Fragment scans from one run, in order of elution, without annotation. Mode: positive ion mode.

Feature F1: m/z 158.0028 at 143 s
#mass/charge,Height
54.9474,0.03
70.9424,0.10
78.9977,0.12
95.9740,0.12
97.0080,0.18
106.9923,0.69
111.9687,0.77
125.0027,1.00
129.9790,0.14
139.9631,0.08
158.0030,0.06

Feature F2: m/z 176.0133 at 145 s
#mass/charge,Height
78.9976,0.08
97.0080,0.12
106.9923,0.74
122.0195,0.05
125.0027,1.00
130.0080,0.04
130.0170,0.07
158.0029,0.54
176.0132,0.22

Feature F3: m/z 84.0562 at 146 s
#mass/charge,Height
50.9379,0.04
56.0502,0.08
84.0561,1.00

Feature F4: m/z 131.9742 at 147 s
#mass/charge,Height
80.9933,0.10
90.9037,0.14
97.0081,0.03
99.0037,0.41
104.0090,0.10
122.0195,1.00
124.1067,0.03

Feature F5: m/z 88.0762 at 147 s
#mass/charge,Height
56.9654,0.14
70.0657,0.74
88.0762,1.00

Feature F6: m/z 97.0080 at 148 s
#mass/charge,Height
60.9872,0.22
76.1079,0.05
78.9976,0.43
97.0081,1.00

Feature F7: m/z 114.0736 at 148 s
#mass/charge,Height
72.9377,0.73
73.0474,0.73
90.9482,0.22
91.0579,1.00

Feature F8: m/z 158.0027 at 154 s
#mass/charge,Height
70.9423,0.11
78.9976,0.11
88.9528,0.06
95.9740,0.09
97.0080,0.17
106.9923,0.72
111.9687,0.74
125.0027,1.00
129.9792,0.20
130.0172,0.05
139.9633,0.08
158.0029,0.07

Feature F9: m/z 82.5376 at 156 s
#mass/charge,Height
52.0174,0.04
62.0245,0.26
68.9458,0.04
69.0271,0.04
71.0298,1.00
78.9328,0.03
80.0349,0.04

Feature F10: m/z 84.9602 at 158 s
#mass/charge,Height
56.9655,0.60
71.9525,0.14
79.9974,0.02
84.9602,1.00

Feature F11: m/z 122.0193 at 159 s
#mass/charge,Height
70.0132,0.09
85.9636,0.24
99.0039,0.05
104.0092,0.08
122.0195,1.00

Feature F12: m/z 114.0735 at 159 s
#mass/charge,Height
72.9378,0.44
73.0474,0.71
90.9482,0.12
91.0579,1.00

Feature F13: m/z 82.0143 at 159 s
#mass/charge,Height
56.9655,0.37
62.0245,0.29
71.0298,1.00

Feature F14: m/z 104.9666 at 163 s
#mass/charge,Height
68.9828,1.00
86.9932,0.81

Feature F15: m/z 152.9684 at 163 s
#mass/charge,Height
70.9803,0.13
84.0118,0.17
88.9530,0.15
88.9907,0.26
97.0080,0.04
102.0222,0.30
107.0011,0.26
112.0065,0.24
116.9854,0.08
120.0326,0.07
125.0028,0.05
130.0169,1.00
134.9958,0.41
148.0274,0.12

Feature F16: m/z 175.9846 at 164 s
#mass/charge,Height
84.0119,0.06
84.9603,0.06
88.9531,0.30
88.9909,0.05
102.0223,0.08
106.9638,0.03
106.9923,0.16
112.0066,0.30
125.0028,0.16
128.0195,0.04
130.0170,1.00
134.9958,0.06
148.0275,0.12
158.0030,0.12

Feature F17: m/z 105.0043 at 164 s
#mass/charge,Height
69.9836,0.65
85.9857,0.03
87.9565,0.04
87.9940,1.00

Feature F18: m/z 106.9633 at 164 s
#mass/charge,Height
56.9655,0.05
60.9583,0.08
70.9803,0.72
84.9603,0.08
88.9531,0.59
88.9908,1.00
106.9635,0.05

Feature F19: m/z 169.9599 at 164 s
#mass/charge,Height
83.0153,0.05
87.9564,0.09
87.9940,0.05
92.9501,0.12
101.0253,0.09
107.9602,1.00
110.0090,0.06
111.0093,0.22
128.0194,0.15
129.0199,0.76
147.0305,0.11
151.9497,0.16
169.9602,0.09

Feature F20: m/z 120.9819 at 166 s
#mass/charge,Height
70.0134,0.30
79.0183,0.30
85.9635,1.00
97.0082,0.22
104.0091,0.31

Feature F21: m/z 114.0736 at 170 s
#mass/charge,Height
72.9377,0.19
73.0474,0.92
89.0313,0.04
90.9482,0.10
91.0578,1.00

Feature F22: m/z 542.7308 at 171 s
#mass/charge,Height
122.9247,1.00
206.8857,0.94
290.8471,0.28

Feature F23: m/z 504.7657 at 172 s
#mass/charge,Height
60.9094,0.04
74.9856,0.04
113.1428,0.05
113.9087,0.04
122.9248,1.00
165.9412,0.04
204.8708,0.06
216.0154,0.09
216.0288,0.06
225.7387,0.04
252.8819,0.19
336.8433,0.42

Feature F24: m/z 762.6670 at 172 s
#mass/charge,Height
56.8939,0.04
122.9247,1.00
190.9118,0.18
206.8858,0.72
259.8070,0.04
274.8728,0.46
290.8469,0.52
358.8335,0.06
372.7899,0.05
426.8230,0.06
442.7933,0.05
613.1561,0.04
683.8348,0.05
746.8990,0.04

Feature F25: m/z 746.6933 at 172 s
#mass/charge,Height
101.9054,0.04
122.9247,1.00
124.9227,0.05
190.9118,0.23
206.8859,0.49
217.2300,0.09
217.2407,0.06
258.8999,0.06
274.8732,0.59
276.7403,0.04
290.8475,0.24
358.8346,0.07
426.8227,0.08
459.0533,0.04

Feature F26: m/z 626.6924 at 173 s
#mass/charge,Height
117.8429,0.05
122.9247,1.00
124.9223,0.07
159.9836,0.05
162.1925,0.05
206.8858,0.91
290.8470,0.55
321.3440,0.05
322.8646,0.06
378.0503,0.06

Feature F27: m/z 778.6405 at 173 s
#mass/charge,Height
122.9247,1.00
190.9124,0.08
206.8858,0.86
215.2552,0.04
274.8740,0.18
290.8471,0.64
336.8438,0.04
358.8341,0.05
442.7977,0.09
478.4537,0.04
506.2587,0.04
515.0280,0.04
574.3994,0.04
773.6738,0.04

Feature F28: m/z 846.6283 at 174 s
#mass/charge,Height
122.9247,1.00
124.9227,0.05
127.9319,0.04
190.9117,0.15
197.8607,0.05
206.8857,0.76
274.8729,0.37
290.8469,0.39
291.0862,0.04
358.8343,0.08
442.7948,0.07
638.1082,0.06

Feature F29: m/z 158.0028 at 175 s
#mass/charge,Height
60.9999,0.05
78.9975,0.11
87.8999,0.06
97.0080,0.17
98.0354,0.07
106.9924,0.55
111.9686,0.32
125.0028,1.00

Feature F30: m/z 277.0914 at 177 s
#mass/charge,Height
53.0655,0.03
75.0914,0.03
120.9533,0.03
122.9247,0.58
124.9228,1.00
132.0066,0.08
156.0065,0.05
173.0329,0.50
191.0436,0.14
192.9096,0.05
208.8829,0.05
219.0384,0.09
221.7519,0.05

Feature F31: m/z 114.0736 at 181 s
#mass/charge,Height
53.0654,0.04
54.0591,0.04
56.0706,0.04
62.9903,0.04
68.0510,0.04
72.9378,0.28
73.0474,0.69
90.9481,0.09
91.0578,1.00

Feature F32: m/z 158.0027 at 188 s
#mass/charge,Height
51.9168,0.04
54.9477,0.05
60.9717,0.06
67.0070,0.05
70.9425,0.12
78.9976,0.13
84.9602,0.22
95.9739,0.14
97.0080,0.14
106.9923,0.67
111.9687,0.90
125.0027,1.00
129.9789,0.23
139.9636,0.13

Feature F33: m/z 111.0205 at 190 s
#mass/charge,Height
65.9132,0.04
69.0453,0.05
78.9995,0.15
85.9817,0.04
88.0048,1.00
97.0100,0.14
100.1030,0.03

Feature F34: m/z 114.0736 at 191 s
#mass/charge,Height
72.9377,0.51
73.0474,0.70
90.9482,0.16
91.0578,1.00

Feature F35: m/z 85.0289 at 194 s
#mass/charge,Height
55.0185,0.08
56.9655,0.08
57.0342,0.17
71.9525,0.04
85.0290,1.00

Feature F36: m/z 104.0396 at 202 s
#mass/charge,Height
57.0343,0.03
58.0162,0.04
58.0658,0.77
67.0216,0.37
73.0216,0.32
76.0268,1.00
82.0268,0.45
85.0139,0.04
85.0321,0.13
86.0293,0.03
91.0321,0.03
95.0345,0.06

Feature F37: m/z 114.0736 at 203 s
#mass/charge,Height
72.9377,0.31
73.0474,0.73
77.0067,0.07
86.0120,0.14
90.9481,0.11
91.0579,1.00

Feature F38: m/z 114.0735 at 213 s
#mass/charge,Height
72.9378,0.20
73.0474,0.65
90.9482,0.09
91.0579,1.00

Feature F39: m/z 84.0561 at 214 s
#mass/charge,Height
56.0502,0.14
84.0561,1.00

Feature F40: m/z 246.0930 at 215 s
#mass/charge,Height
97.9916,0.05
116.0022,0.09
118.0351,0.03
128.0193,0.40
146.0298,1.00
159.0616,0.11
164.0402,0.14
176.9724,0.03
187.0562,0.78
200.0764,0.03
204.0176,0.03
205.0023,0.04
205.0665,0.04
216.0174,0.05

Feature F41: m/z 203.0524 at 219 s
#mass/charge,Height
84.9602,1.00
97.9918,0.09
102.9706,0.09
116.0022,0.08
133.9747,0.05
143.9968,0.79
162.0073,0.83
180.0178,0.06
203.0525,0.05

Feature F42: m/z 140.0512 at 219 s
#mass/charge,Height
74.0970,1.00
81.0147,0.04
90.0201,0.40
96.0788,0.09
99.0253,0.12
114.0893,0.16
119.9949,0.03

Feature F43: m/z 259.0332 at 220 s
#mass/charge,Height
179.0604,0.03
181.0563,0.38
181.9862,0.04
199.9965,0.91
218.0071,1.00
223.0123,0.04
239.0271,0.06
241.0229,0.48
259.0327,0.09

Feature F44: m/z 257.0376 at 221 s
#mass/charge,Height
140.0681,1.00
179.0608,0.10
179.9905,0.08
198.0008,0.42
216.0113,0.24
221.0165,0.05
239.0274,0.63
257.0377,0.69

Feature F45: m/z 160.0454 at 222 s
#mass/charge,Height
56.9429,0.05
60.0450,0.06
72.9377,0.08
97.9692,0.05
113.9639,0.39
115.9796,0.64
116.0474,0.14
118.0350,0.07
128.0194,0.07
131.9744,1.00
133.9900,0.14
146.0300,0.19
149.9849,0.21
160.0453,0.14

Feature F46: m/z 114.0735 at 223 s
#mass/charge,Height
57.9895,0.05
72.9378,0.24
73.0474,0.70
90.9483,0.11
91.0578,1.00

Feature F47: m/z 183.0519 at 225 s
#mass/charge,Height
60.0451,0.04
72.9377,0.03
97.9692,0.06
113.9640,0.33
124.0152,0.07
131.9743,0.07
141.0416,0.07
141.9586,0.13
142.0255,0.87
159.9691,0.09
163.0459,0.05
179.0607,0.03
181.0564,0.63
183.0521,1.00

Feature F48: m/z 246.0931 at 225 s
#mass/charge,Height
100.0248,0.05
128.0193,0.32
129.9791,0.16
146.0298,1.00
147.9894,0.05
155.9946,0.09
159.0615,0.08
164.0401,0.13
174.0051,0.25
183.9897,0.09
187.0563,0.69
202.0004,0.04
205.0667,0.06
218.8854,0.05

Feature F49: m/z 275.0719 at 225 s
#mass/charge,Height
118.0350,0.05
126.0402,0.22
144.0506,1.00
154.0352,0.09
162.0611,0.27
170.0298,0.49
172.0454,0.28
188.0403,0.81
198.0249,0.07
216.0352,0.74
233.9372,0.03
234.0457,0.39
275.0732,0.04

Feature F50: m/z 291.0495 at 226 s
#mass/charge,Height
97.9918,0.17
110.9756,0.13
116.0022,0.19
157.0347,0.18
172.9757,0.32
173.0294,0.14
190.9864,0.45
201.0242,0.15
208.9967,0.32
214.0022,0.84
229.0193,0.19
232.0128,1.00
250.0234,0.29
273.0577,0.17

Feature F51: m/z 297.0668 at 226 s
#mass/charge,Height
140.0295,0.06
148.0350,0.06
166.0454,1.00
178.0091,0.04
192.0247,0.28
196.0197,0.04
220.0195,0.06
238.0302,0.10

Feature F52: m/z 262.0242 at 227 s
#mass/charge,Height
84.9602,0.25
131.9744,0.21
143.9968,1.00
144.0505,0.14
148.9771,0.13
162.0073,0.85
166.9873,0.12
173.9924,0.07
174.9924,0.26
188.0402,0.10
193.0033,0.60
202.9875,0.27
203.0335,0.18
216.0353,0.09

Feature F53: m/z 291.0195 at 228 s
#mass/charge,Height
129.0399,0.18
157.0348,0.33
172.9757,0.28
173.0297,0.23
190.9863,0.44
201.0243,0.31
208.9969,0.27
214.0022,0.89
229.0194,0.46
232.0129,1.00
250.0233,0.29
273.0092,0.26
273.0583,0.18
291.0194,0.19

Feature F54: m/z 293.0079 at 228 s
#mass/charge,Height
123.0232,0.12
149.0025,0.20
149.0390,0.82
174.9924,0.07
175.0182,0.30
176.9975,1.00
193.0030,0.22
195.0079,0.47
200.9974,0.16
204.9924,0.08
228.9924,0.07
231.0169,0.10
247.0029,0.16
293.0070,0.13

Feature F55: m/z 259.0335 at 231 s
#mass/charge,Height
60.0451,0.06
107.8475,0.03
127.9916,0.03
129.8611,0.04
168.1738,0.04
181.0563,0.40
181.9866,0.06
199.9971,1.00
217.9724,0.07
218.0083,0.91
218.1672,0.04
241.0225,0.38
256.9397,0.06
259.0331,0.05

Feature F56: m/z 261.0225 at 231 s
#mass/charge,Height
97.0288,0.03
174.0685,0.03
201.9858,0.17
202.0556,0.04
217.9998,0.07
219.9958,1.00
220.7923,0.04
243.0471,0.07

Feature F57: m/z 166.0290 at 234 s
#mass/charge,Height
88.9530,0.20
120.0327,0.04
130.0084,0.03
130.0170,0.05
138.0340,0.08
140.0296,0.21
142.9668,0.06
148.0186,0.86
148.0273,0.20
166.0290,1.00

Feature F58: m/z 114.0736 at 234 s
#mass/charge,Height
72.9377,0.29
73.0474,0.79
90.9483,0.11
91.0578,1.00

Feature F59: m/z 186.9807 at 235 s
#mass/charge,Height
100.0247,0.07
118.0351,0.13
119.9753,0.04
128.0194,0.29
136.0454,0.04
146.0298,1.00
159.0615,0.09
163.9400,0.03
164.0403,0.18

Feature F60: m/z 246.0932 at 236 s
#mass/charge,Height
128.0195,0.31
129.9790,0.06
135.9632,0.05
146.0298,1.00
155.9946,0.06
159.0612,0.07
164.0405,0.17
165.9477,0.06
174.0060,0.07
176.9718,0.18
187.0563,0.68
205.0673,0.05
218.0000,0.07
227.9550,0.06

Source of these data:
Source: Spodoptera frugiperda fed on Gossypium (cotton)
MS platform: Q Exactive
Preparation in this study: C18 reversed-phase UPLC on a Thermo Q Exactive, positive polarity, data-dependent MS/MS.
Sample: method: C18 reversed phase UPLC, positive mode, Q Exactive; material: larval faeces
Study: Massive Cotton pos gutcontent faeces
Accession: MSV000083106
